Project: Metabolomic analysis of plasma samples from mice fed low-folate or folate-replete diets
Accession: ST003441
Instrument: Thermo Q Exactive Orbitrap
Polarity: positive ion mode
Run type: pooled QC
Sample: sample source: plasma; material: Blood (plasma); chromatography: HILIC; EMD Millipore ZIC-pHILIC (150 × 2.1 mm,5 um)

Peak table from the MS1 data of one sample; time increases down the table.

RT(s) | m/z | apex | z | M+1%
446 | 122.088 | 1.9e5 | - | -
446 | 758.924 | 1.8e5 | - | -
446 | 120.102 | 1.7e5 | - | -
446 | 876.661 | 1.7e5 | - | -
446 | 506.347 | 1.3e5 | - | -
446 | 434.038 | 1.2e5 | - | -
447 | 219.019 | 3.0e5 | - | -
447 | 157.097 | 2.7e5 | - | -
447 | 872.126 | 2.2e5 | - | -
447 | 221.017 | 1.8e5 | - | -
447 | 877.108 | 1.8e5 | - | -
447 | 893.577 | 1.8e5 | - | -
447 | 138.055 | 8.9e4 | - | -
447 | 200.027 | 8.2e4 | - | -
447 | 210.113 | 7.6e4 | - | -
448 | 160.035 | 5.2e5 | - | -
448 | 872.226 | 2.4e5 | - | -
448 | 498.281 | 2.0e5 | - | -
448 | 966.804 | 1.6e5 | - | -
448 | 963.469 | 1.2e5 | - | -
448 | 737.253 | 1.1e5 | - | -
448 | 416.028 | 9.8e4 | - | -
448 | 515.987 | 9.5e4 | - | -
448 | 135.143 | 9.4e4 | - | -
448 | 107.607 | 7.5e4 | - | -
449 | 927.129 | 5.6e5 | 3 | 98
449 | 731.239 | 5.6e5 | 1 | 64
449 | 138.053 | 2.5e5 | - | -
449 | 121.088 | 2.2e5 | - | -
449 | 371.122 | 1.5e5 | - | -
449 | 171.117 | 1.0e5 | - | -
449 | 114.066 | 8.4e4 | - | -
450 | 333.172 | 2.6e5 | - | -
450 | 194.048 | 2.0e5 | - | -
450 | 116.056 | 1.7e5 | - | -
450 | 144.928 | 1.3e5 | - | -
450 | 122.048 | 1.2e5 | - | -
452 | 152.047 | 4.4e5 | - | -
452 | 871.524 | 3.4e5 | - | -
452 | 967.250 | 1.6e5 | - | -
452 | 966.693 | 1.5e5 | - | -
452 | 116.084 | 1.4e5 | - | -
452 | 107.619 | 1.1e5 | - | -
452 | 163.111 | 8.4e4 | - | -
453 | 224.113 | 1.4e5 | - | -
453 | 150.121 | 1.1e5 | - | -
453 | 965.581 | 1.1e5 | - | -
453 | 171.109 | 9.5e4 | - | -
454 | 969.251 | 6.2e5 | - | -
454 | 872.326 | 2.8e5 | - | -
454 | 217.155 | 2.4e5 | - | -
454 | 872.993 | 1.6e5 | - | -
454 | 860.922 | 1.5e5 | - | -
454 | 172.097 | 1.3e5 | - | -
455 | 968.140 | 6.0e5 | - | -
455 | 783.630 | 2.2e5 | - | -
455 | 212.079 | 1.3e5 | - | -
456 | 871.726 | 4.0e5 | - | -
456 | 211.105 | 2.5e5 | - | -
456 | 793.935 | 1.8e5 | - | -
456 | 126.091 | 1.7e5 | - | -
456 | 113.035 | 1.2e5 | - | -
456 | 135.096 | 1.1e5 | - | -
456 | 133.086 | 9.1e4 | - | -
456 | 453.234 | 8.9e4 | - | -
456 | 135.060 | 8.0e4 | - | -
458 | 970.031 | 5.6e5 | - | -
458 | 794.392 | 3.0e5 | - | -
458 | 175.058 | 2.8e5 | - | -
458 | 967.026 | 2.6e5 | - | -
458 | 118.094 | 1.3e5 | - | -
459 | 963.470 | 2.1e5 | - | -
459 | 289.139 | 1.0e5 | - | -
459 | 158.081 | 7.8e4 | - | -
459 | 107.645 | 7.8e4 | - | -
459 | 193.159 | 7.1e4 | - | -
460 | 204.063 | 4.4e5 | - | -
460 | 872.026 | 4.2e5 | - | -
460 | 966.806 | 2.4e5 | - | -
460 | 794.573 | 2.0e5 | - | -
460 | 784.582 | 1.3e5 | - | -
460 | 107.607 | 1.2e5 | - | -
460 | 107.632 | 8.6e4 | - | -
461 | 118.065 | 4.3e5 | - | -
461 | 969.362 | 3.7e5 | - | -
461 | 121.065 | 3.1e5 | - | -
461 | 173.082 | 2.4e5 | - | -
461 | 141.066 | 1.8e5 | - | -
461 | 95.049 | 1.6e5 | - | -
461 | 437.133 | 1.4e5 | - | -
462 | 219.134 | 4.3e5 | - | -
462 | 159.157 | 3.9e5 | - | -
462 | 797.249 | 3.0e5 | 1 | 53
462 | 212.109 | 2.8e5 | - | -
462 | 91.054 | 2.5e5 | - | -
462 | 144.096 | 1.8e5 | - | -
462 | 826.158 | 1.6e5 | - | -
462 | 107.595 | 9.3e4 | - | -
464 | 191.105 | 6.0e5 | - | -
464 | 143.082 | 5.5e5 | - | -
464 | 743.794 | 3.4e5 | - | -
464 | 973.032 | 1.5e5 | - | -
464 | 113.071 | 1.4e5 | - | -
464 | 135.107 | 1.3e5 | - | -
465 | 213.094 | 5.3e5 | - | -
465 | 708.277 | 5.1e5 | - | -
465 | 871.925 | 4.3e5 | - | -
465 | 969.917 | 2.2e5 | - | -
465 | 834.415 | 2.2e5 | - | -
465 | 148.048 | 2.2e5 | - | -
465 | 137.060 | 1.9e5 | - | -
465 | 107.608 | 1.3e5 | - | -
465 | 874.230 | 1.2e5 | - | -
465 | 434.334 | 1.1e5 | - | -
465 | 136.062 | 8.4e4 | - | -
466 | 971.030 | 4.7e5 | - | -
466 | 874.128 | 3.8e5 | - | -
466 | 212.082 | 3.4e5 | - | -
466 | 874.827 | 2.2e5 | - | -
466 | 971.363 | 1.6e5 | - | -
466 | 107.620 | 1.2e5 | - | -
466 | 109.076 | 1.0e5 | - | -
466 | 134.081 | 1.0e5 | - | -
467 | 794.299 | 5.0e5 | - | -
467 | 646.863 | 4.8e5 | - | -
467 | 871.423 | 1.3e5 | - | -
467 | 183.078 | 1.2e5 | - | -
467 | 215.103 | 8.3e4 | - | -
468 | 871.625 | 3.4e5 | - | -
468 | 972.367 | 3.1e5 | - | -
468 | 782.516 | 2.1e5 | - | -
468 | 874.577 | 1.9e5 | - | -
468 | 971.471 | 1.8e5 | - | -
470 | 875.929 | 2.7e5 | - | -
470 | 133.061 | 1.8e5 | - | -
470 | 834.816 | 1.8e5 | - | -
470 | 180.069 | 1.2e5 | - | -
471 | 794.117 | 6.0e5 | - | -
471 | 423.183 | 3.4e5 | - | -
471 | 782.833 | 2.8e5 | - | -
471 | 212.179 | 2.7e5 | - | -
471 | 646.948 | 2.7e5 | - | -
471 | 382.877 | 1.8e5 | - | -
471 | 173.137 | 1.0e5 | - | -
472 | 874.029 | 5.8e5 | - | -
472 | 676.264 | 4.5e5 | - | -
472 | 972.478 | 3.7e5 | 3 | 92
472 | 875.830 | 3.2e5 | - | -
472 | 162.103 | 3.2e5 | - | -
472 | 212.015 | 2.8e5 | - | -
472 | 969.473 | 1.7e5 | - | -
473 | 646.820 | 4.8e5 | - | -
473 | 873.129 | 4.4e5 | - | -
473 | 782.672 | 3.3e5 | - | -
473 | 115.050 | 1.7e5 | - | -
474 | 144.066 | 4.2e5 | - | -
474 | 646.646 | 3.1e5 | - | -
474 | 967.134 | 2.5e5 | - | -
474 | 162.100 | 2.0e5 | - | -
474 | 963.802 | 1.9e5 | - | -
476 | 873.027 | 2.5e5 | - | -
476 | 793.933 | 2.2e5 | - | -
476 | 676.357 | 1.8e5 | - | -
477 | 743.591 | 6.1e5 | - | -
477 | 874.930 | 5.7e5 | - | -
477 | 708.134 | 4.9e5 | - | -
477 | 708.085 | 3.6e5 | - | -
477 | 212.176 | 3.1e5 | - | -
477 | 781.250 | 2.2e5 | - | -
477 | 102.091 | 1.3e5 | - | -
478 | 128.954 | 4.8e5 | - | -
478 | 742.139 | 3.6e5 | - | -
478 | 872.126 | 3.3e5 | - | -
478 | 972.589 | 3.0e5 | - | -
478 | 707.132 | 1.7e5 | - | -
478 | 304.899 | 1.5e5 | - | -
478 | 927.354 | 1.5e5 | - | -
479 | 236.073 | 5.9e5 | - | -
479 | 782.726 | 4.5e5 | - | -
479 | 794.481 | 3.3e5 | - | -
479 | 676.401 | 2.8e5 | - | -
479 | 619.952 | 2.8e5 | - | -
480 | 794.027 | 5.1e5 | - | -
480 | 875.629 | 5.1e5 | - | -
480 | 144.102 | 3.1e5 | - | -
480 | 164.119 | 2.4e5 | - | -
480 | 646.907 | 2.1e5 | - | -
480 | 129.066 | 1.6e5 | - | -
481 | 266.111 | 2.9e5 | - | -
481 | 742.239 | 2.8e5 | - | -
481 | 171.138 | 1.6e5 | - | -
481 | 783.755 | 1.6e5 | - | -
481 | 134.081 | 1.5e5 | - | -
481 | 157.084 | 1.4e5 | - | -
483 | 244.129 | 5.8e5 | - | -
483 | 315.082 | 5.6e5 | - | -
483 | 676.128 | 5.5e5 | - | -
483 | 875.729 | 3.8e5 | - | -
483 | 972.256 | 2.7e5 | - | -
483 | 794.571 | 1.8e5 | - | -
